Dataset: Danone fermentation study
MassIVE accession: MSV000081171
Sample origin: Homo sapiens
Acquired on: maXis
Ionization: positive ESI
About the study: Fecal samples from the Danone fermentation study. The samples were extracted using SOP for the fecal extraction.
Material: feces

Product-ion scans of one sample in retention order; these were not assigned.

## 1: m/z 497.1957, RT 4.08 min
#mass;Int.
259.092;4
261.110;100
262.112;10
437.174;4
497.201;17

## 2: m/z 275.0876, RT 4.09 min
#mass;Int.
95.047;7
99.987;6
105.031;6
107.067;9
107.086;6
122.093;7
124.084;7
136.036;10
141.092;10
150.089;10
151.113;7
157.079;7
167.147;6
184.087;8
192.117;10
202.126;7
203.082;9
218.107;7
228.151;7
230.906;7
233.064;11
250.001;7
259.146;6
275.085;100

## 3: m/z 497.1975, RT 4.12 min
#mass;Int.
95.047;3
117.065;5
127.111;4
133.102;3
143.111;4
157.104;3
259.094;100
260.094;13
261.109;94
262.114;10
356.169;4
377.160;5
437.180;10
438.177;4
459.308;5
494.334;4
495.249;6
497.197;42

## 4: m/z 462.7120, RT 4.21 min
#mass;Int.
123.082;3
126.093;8
209.104;4
261.103;4
275.093;4
278.081;8
292.096;16
297.124;14
298.123;3
306.077;11
320.091;10
321.094;13
322.095;4
325.230;4
336.123;100
337.126;14
360.199;4
390.177;4
405.198;4
460.279;3
462.716;6

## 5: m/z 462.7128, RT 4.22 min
#mass;Int.
83.086;4
124.073;6
126.092;12
210.121;4
261.107;4
278.082;8
292.099;4
297.124;11
304.097;4
306.073;7
307.078;4
320.090;9
321.099;23
331.181;3
336.122;100
337.128;19
338.131;7
344.153;3
390.180;3
429.301;3
445.299;4
462.714;10

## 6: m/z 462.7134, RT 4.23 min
#mass;Int.
83.083;4
105.031;3
126.089;9
163.072;5
238.113;3
261.109;8
278.082;4
292.094;10
297.119;11
304.096;7
306.078;5
320.088;11
321.098;9
336.123;100
337.123;16
338.135;4
400.173;4
445.281;3
460.318;4
462.710;11

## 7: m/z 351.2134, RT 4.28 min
#mass;Int.
83.082;12
107.046;5
109.099;7
111.113;7
126.085;5
127.110;6
133.099;10
147.079;5
149.059;5
150.138;6
179.064;5
196.991;6
204.042;6
205.094;6
207.109;5
257.089;8
286.106;6
291.083;6
296.999;6
311.063;12
317.183;5
330.150;5
332.252;6
333.212;6
336.258;6
336.877;7
349.199;9
351.212;100

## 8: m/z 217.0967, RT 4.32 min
#mass;Int.
105.031;26
117.001;4
120.926;4
133.926;6
139.073;5
140.996;4
148.988;5
152.039;6
159.083;5
160.994;3
161.032;5
163.077;5
179.001;11
195.048;4
197.014;14
203.112;5
205.100;5
211.048;4
215.025;7
217.098;100

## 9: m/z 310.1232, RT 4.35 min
#mass;Int.
82.991;3
100.020;44
116.015;33
118.031;40
119.029;4
166.955;100
167.961;4
184.965;13
197.998;9
223.020;33
224.023;5
241.029;4
254.062;32
279.082;9
292.204;4
293.211;9
310.123;31

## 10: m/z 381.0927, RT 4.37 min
#mass;Int.
95.008;7
109.102;7
131.088;8
178.999;7
179.072;7
196.126;9
201.118;7
201.235;10
211.118;9
215.019;12
218.118;7
228.125;7
233.081;29
257.183;9
266.216;7
276.267;10
289.184;7
294.228;8
301.210;23
307.124;7
315.149;9
346.282;7
363.241;9
370.698;7
372.117;7
379.208;19
379.238;13
381.096;100

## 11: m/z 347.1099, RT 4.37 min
#mass;Int.
83.046;10
101.059;10
154.088;11
155.170;9
159.096;10
167.108;12
173.115;10
176.117;17
181.016;9
199.029;8
211.106;8
218.111;8
231.097;17
238.999;8
241.062;13
261.157;8
265.213;8
266.124;8
279.060;8
280.267;9
285.139;8
287.153;9
295.220;10
327.162;9
330.109;8
338.215;9
345.112;8
347.114;100

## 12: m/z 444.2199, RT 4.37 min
#mass;Int.
98.057;11
99.080;11
110.100;13
112.079;11
145.048;15
145.104;13
149.058;100
159.064;15
189.078;18
193.085;15
211.094;15
214.036;11
224.054;10
233.041;11
233.080;36
245.133;22
266.215;12
275.210;12
293.099;34
351.147;10
371.254;17
387.087;12
411.236;12
427.173;18
429.296;14
438.729;13
442.211;17
442.289;19

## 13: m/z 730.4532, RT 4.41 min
#mass;Int.
81.034;4
83.046;4
213.147;4
217.040;4
271.921;4
308.146;5
313.188;7
314.194;5
328.148;5
343.165;7
344.171;4
407.247;5
411.191;5
436.250;4
479.278;9
480.285;16
481.275;7
491.220;4
587.364;4
605.368;27
606.378;5
607.385;5
613.271;4
631.273;4
727.333;5
728.383;4
728.438;11
730.454;100

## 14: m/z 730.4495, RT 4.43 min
#mass;Int.
180.103;11
197.122;5
267.184;11
313.202;12
314.191;9
337.095;7
343.161;5
345.185;6
351.204;9
361.246;7
421.208;5
480.281;13
499.717;5
531.793;5
571.359;6
580.138;7
605.375;18
606.361;5
623.981;9
629.273;5
631.336;5
632.264;7
645.254;5
659.774;6
669.278;6
682.260;5
728.446;10
730.457;100

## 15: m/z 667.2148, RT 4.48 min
#mass;Int.
337.104;48
338.106;11
353.098;100
354.103;23

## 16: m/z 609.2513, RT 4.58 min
#mass;Int.
143.084;20
166.095;8
187.031;10
227.144;9
261.108;21
262.124;8
276.140;10
283.154;8
299.167;8
303.103;8
331.143;8
336.133;13
337.103;8
337.134;15
371.175;11
375.188;8
430.183;11
489.211;11
490.212;14
509.169;9
549.233;25
550.233;14
551.233;13
606.430;9
607.290;15
607.337;15
607.399;14
609.255;100

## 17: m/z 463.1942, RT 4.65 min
#mass;Int.
81.068;2
119.081;2
128.162;2
147.079;2
149.055;3
194.066;2
223.119;3
225.135;2
233.081;2
239.136;2
278.076;2
292.099;4
292.229;2
297.123;5
298.127;3
299.138;4
320.086;2
321.102;2
322.108;2
336.125;27
337.123;4
347.118;6
356.188;3
445.353;2
451.742;2
461.203;5
461.288;5
463.192;100

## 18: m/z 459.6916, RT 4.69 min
#mass;Int.
89.059;10
127.077;10
149.057;55
163.073;24
164.918;8
197.138;8
219.183;14
243.081;14
253.137;15
261.119;11
271.080;8
278.088;9
292.098;12
297.122;20
299.134;11
305.156;11
313.284;8
319.204;10
320.095;16
336.124;100
420.205;9
423.287;9
431.184;11
436.227;9
437.183;9
443.264;9
443.312;10
457.294;19

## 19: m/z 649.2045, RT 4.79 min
#mass;Int.
335.088;18
336.092;4
337.104;100
338.109;16

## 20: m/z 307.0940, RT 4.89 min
#mass;Int.
109.062;7
117.072;8
123.043;7
134.089;7
150.043;6
157.106;6
161.101;7
165.037;7
166.089;12
168.098;7
171.114;6
175.079;6
177.036;7
189.157;6
209.112;8
215.176;7
216.995;6
227.163;6
262.178;6
267.061;8
273.125;7
283.033;7
289.149;7
289.179;18
290.209;8
305.123;8
305.157;15
307.094;100

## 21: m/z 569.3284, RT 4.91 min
#mass;Int.
163.075;4
164.099;3
205.124;3
227.121;5
241.072;6
245.135;5
333.205;4
334.207;3
335.214;3
337.107;3
353.207;6
355.182;3
359.245;3
381.223;10
383.076;3
409.213;7
410.220;4
411.220;3
413.233;6
415.759;3
416.243;3
469.683;3
547.233;9
565.245;3
566.371;7
567.247;4
567.364;9
569.335;100

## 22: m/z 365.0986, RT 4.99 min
#mass;Int.
98.984;3
105.031;6
110.073;4
123.041;3
136.110;3
141.066;2
144.093;3
145.026;3
149.023;2
170.938;3
179.176;2
183.162;3
205.118;2
209.109;3
225.163;3
229.145;3
243.094;2
250.966;3
257.085;3
285.900;2
303.102;3
337.189;3
343.220;3
349.983;3
363.225;13
363.264;6
363.306;2
365.100;100

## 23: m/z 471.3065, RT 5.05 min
#mass;Int.
109.101;13
133.095;10
135.118;8
137.097;9
145.104;10
149.023;8
163.073;14
187.147;10
193.091;9
207.171;13
213.116;11
221.118;14
233.079;11
259.128;25
261.109;50
264.090;9
299.200;13
333.166;8
366.942;10
368.210;8
383.137;9
406.127;8
435.261;8
451.707;8
453.315;10
469.203;15
469.282;13
471.301;100

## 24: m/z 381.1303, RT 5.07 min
#mass;Int.
84.080;3
85.064;4
85.102;4
97.062;3
107.087;3
109.064;3
149.060;5
166.085;5
179.003;3
180.992;4
194.156;4
196.165;3
197.106;3
210.124;5
246.018;3
259.063;3
281.193;3
285.059;4
325.166;5
327.057;5
355.260;3
358.126;5
363.211;8
375.254;6
379.109;3
379.163;4
379.248;7
381.130;100

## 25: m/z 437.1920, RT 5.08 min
#mass;Int.
85.062;4
101.060;5
107.083;3
128.110;4
137.058;4
147.112;4
163.158;6
209.129;4
211.150;3
215.189;3
225.106;3
236.166;3
244.081;4
286.099;4
293.219;3
309.254;3
324.202;4
337.104;3
339.136;3
347.224;3
409.145;3
417.254;4
417.352;5
419.277;3
435.198;5
435.244;7
435.276;10
437.195;100

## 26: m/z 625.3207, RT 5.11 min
#mass;Int.
142.942;7
147.117;6
173.133;11
189.088;9
207.083;6
222.959;6
227.068;6
245.931;9
317.213;6
335.232;6
337.103;10
367.137;6
381.132;16
382.158;6
393.967;7
421.280;7
437.211;12
438.217;7
488.800;6
505.192;6
564.227;6
565.169;6
567.228;9
621.949;6
622.030;46
623.034;12
623.297;6
625.323;100

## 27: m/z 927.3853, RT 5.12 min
#mass;Int.
117.068;3
129.071;2
168.093;3
170.108;2
206.106;2
235.152;2
365.215;3
421.173;2
447.228;2
507.233;3
567.258;3
568.267;2
627.278;4
687.300;5
747.327;5
748.339;2
790.986;2
807.333;4
808.344;2
809.345;2
867.366;14
868.365;4
869.366;4
923.008;19
923.913;2
924.016;8
924.432;3
927.386;100

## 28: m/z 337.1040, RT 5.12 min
#mass;Int.
77.041;1
81.070;1
145.102;1
179.108;1
196.111;1
272.915;1
284.114;1
305.099;1
311.818;1
316.664;1
319.214;1
320.089;1
320.233;1
333.259;1
335.220;14
337.104;100

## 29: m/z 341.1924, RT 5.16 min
#mass;Int.
91.052;4
93.067;4
96.079;4
105.031;14
106.035;9
109.102;7
127.110;4
133.099;4
149.092;4
157.121;4
163.075;90
164.079;7
170.084;4
183.136;4
184.209;10
186.222;4
189.053;4
197.014;5
202.218;4
218.086;3
270.082;3
275.734;4
285.135;8
317.663;4
338.113;5
339.061;6
339.109;11
341.190;100

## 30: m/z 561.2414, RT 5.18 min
#mass;Int.
109.100;10
143.104;10
151.963;9
211.066;11
219.037;10
249.111;16
305.156;9
305.195;14
321.163;16
332.685;10
335.188;10
337.111;10
351.186;12
354.206;10
370.878;10
371.195;9
375.079;10
381.177;19
382.196;15
409.188;12
441.205;14
494.791;12
501.225;19
502.230;17
505.288;9
558.357;19
559.318;13
561.243;100

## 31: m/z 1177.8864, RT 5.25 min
#mass;Int.
339.268;6
357.278;100
358.282;26
359.284;3
375.289;12
376.292;3
785.593;42
786.596;23
787.600;6

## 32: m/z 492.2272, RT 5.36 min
#mass;Int.
105.032;8
149.059;19
160.990;4
179.000;4
197.010;5
215.022;5
334.096;100
335.098;13
357.279;3
371.076;5
475.107;9
476.110;3

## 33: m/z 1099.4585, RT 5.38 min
#mass;Int.
117.067;2
143.083;3
167.088;2
181.099;4
205.098;3
209.137;3
219.127;2
233.132;2
299.176;2
337.101;2
357.222;2
417.243;4
477.274;2
679.320;3
680.306;2
739.323;4
799.352;4
859.380;4
919.409;4
920.405;4
979.420;6
980.426;3
982.386;2
1019.722;2
1039.445;12
1040.456;5
1095.524;2
1099.458;100

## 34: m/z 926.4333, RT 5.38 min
#mass;Int.
320.096;4
321.100;6
322.102;4
336.122;100
337.125;14
677.976;5
789.986;5
921.931;3
922.011;60
923.015;23
924.023;5
926.439;4

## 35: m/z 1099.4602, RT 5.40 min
#mass;Int.
157.101;4
171.115;3
179.087;2
197.131;4
205.098;3
221.129;2
223.102;2
417.243;4
477.271;3
537.286;3
545.175;2
619.290;3
679.309;2
739.328;3
741.330;2
799.359;3
859.356;5
860.377;3
919.384;7
920.389;3
979.421;9
980.421;3
981.422;2
1039.442;8
1040.423;6
1041.433;2
1095.504;2
1099.458;100

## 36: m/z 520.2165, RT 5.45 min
#mass;Int.
105.032;7
124.999;3
147.115;4
149.059;100
150.059;5
162.060;3
163.079;5
184.072;32
184.130;3
193.083;7
219.076;3
235.110;3
293.102;26
305.059;4
307.220;4
324.274;3
333.098;6
337.125;4
340.242;3
341.185;4
350.096;3
363.228;3
401.138;4
485.365;3
517.321;5
517.377;10
518.284;5
518.386;3

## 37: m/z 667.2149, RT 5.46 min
#mass;Int.
233.079;4
337.103;100
338.106;22
339.249;9
353.099;10
355.216;5
373.227;9

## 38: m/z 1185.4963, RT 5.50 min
#mass;Int.
167.082;2
179.091;2
233.124;2
261.178;2
285.165;3
377.207;2
383.236;3
461.274;2
503.284;3
504.293;2
563.320;4
623.325;2
826.371;2
885.375;2
886.392;2
945.418;4
946.419;3
1005.424;5
1006.429;3
1007.447;2
1065.450;10
1066.453;9
1067.455;3
1125.472;16
1126.476;11
1127.511;3
1181.559;2
1185.497;100

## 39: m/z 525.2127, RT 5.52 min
#mass;Int.
105.032;5
135.080;3
149.059;8
153.091;3
157.085;3
161.063;3
165.086;3
177.169;3
191.072;3
193.164;2
215.149;2
235.031;3
249.040;3
261.110;13
292.226;3
305.101;7
375.054;3
403.177;7
409.124;9
410.138;5
431.329;3
489.361;5
507.371;3
522.337;5
523.035;3
523.317;7
523.368;3
525.208;100

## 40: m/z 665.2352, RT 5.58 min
#mass;Int.
337.104;56
338.106;9
351.057;3
351.120;100
352.124;22
353.129;5

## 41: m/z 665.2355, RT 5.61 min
#mass;Int.
337.104;75
338.106;15
351.120;100
352.124;23
353.126;3

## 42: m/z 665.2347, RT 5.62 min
#mass;Int.
337.104;78
338.108;21
339.107;3
351.120;100
352.122;23
663.431;6

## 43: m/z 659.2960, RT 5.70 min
#mass;Int.
289.118;8
331.185;3
337.105;32
338.113;5
345.179;100
346.179;15

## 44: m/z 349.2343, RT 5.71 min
#mass;Int.
84.874;6
95.080;3
98.101;4
105.033;5
121.048;4
125.098;3
141.156;3
149.059;8
151.092;3
153.079;3
173.113;2
175.074;2
195.104;5
197.108;2
204.013;2
209.137;4
209.776;3
237.165;3
259.147;3
275.194;3
307.089;13
308.098;3
313.226;3
323.138;3
347.178;3
347.231;4
347.326;4
349.238;100

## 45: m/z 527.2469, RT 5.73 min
#mass;Int.
89.060;20
109.065;16
133.089;16
148.098;13
149.059;26
155.105;11
165.092;21
167.042;12
177.053;18
221.140;13
223.207;11
251.167;14
253.147;13
261.100;16
380.194;11
383.248;13
383.775;12
409.209;11
449.791;14
455.003;11
480.960;14
492.379;12
525.219;16
525.299;23
525.340;14
525.389;14
525.428;13
527.245;100

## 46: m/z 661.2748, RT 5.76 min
#mass;Int.
155.069;7
167.089;4
195.034;5
233.061;9
235.036;6
284.139;6
291.105;14
291.172;6
333.234;4
337.106;59
338.104;17
341.207;4
343.219;9
344.226;9
345.169;12
345.195;9
347.159;100
348.167;12
365.135;20
365.187;4
480.288;4
497.755;5
563.276;5
584.577;4
605.279;4
639.377;4
648.354;4
659.430;9

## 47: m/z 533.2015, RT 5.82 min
#mass;Int.
105.033;10
163.075;14
197.011;3
215.022;4
362.128;100
363.129;11
503.138;17
504.141;5

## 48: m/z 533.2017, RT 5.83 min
#mass;Int.
105.033;19
163.075;19
197.014;5
215.025;4
362.127;100
363.129;13
364.124;6
503.135;20
504.145;6
531.323;3
531.372;6

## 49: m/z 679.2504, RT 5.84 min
#mass;Int.
337.104;100
338.107;19
339.110;3
365.136;60
366.140;13

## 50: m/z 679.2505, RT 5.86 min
#mass;Int.
337.104;100
338.107;17
339.108;4
365.136;60
366.138;14

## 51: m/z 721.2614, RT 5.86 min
#mass;Int.
163.074;29
164.079;6
365.135;100
366.138;19
367.142;3
379.114;54
380.118;10
381.114;3
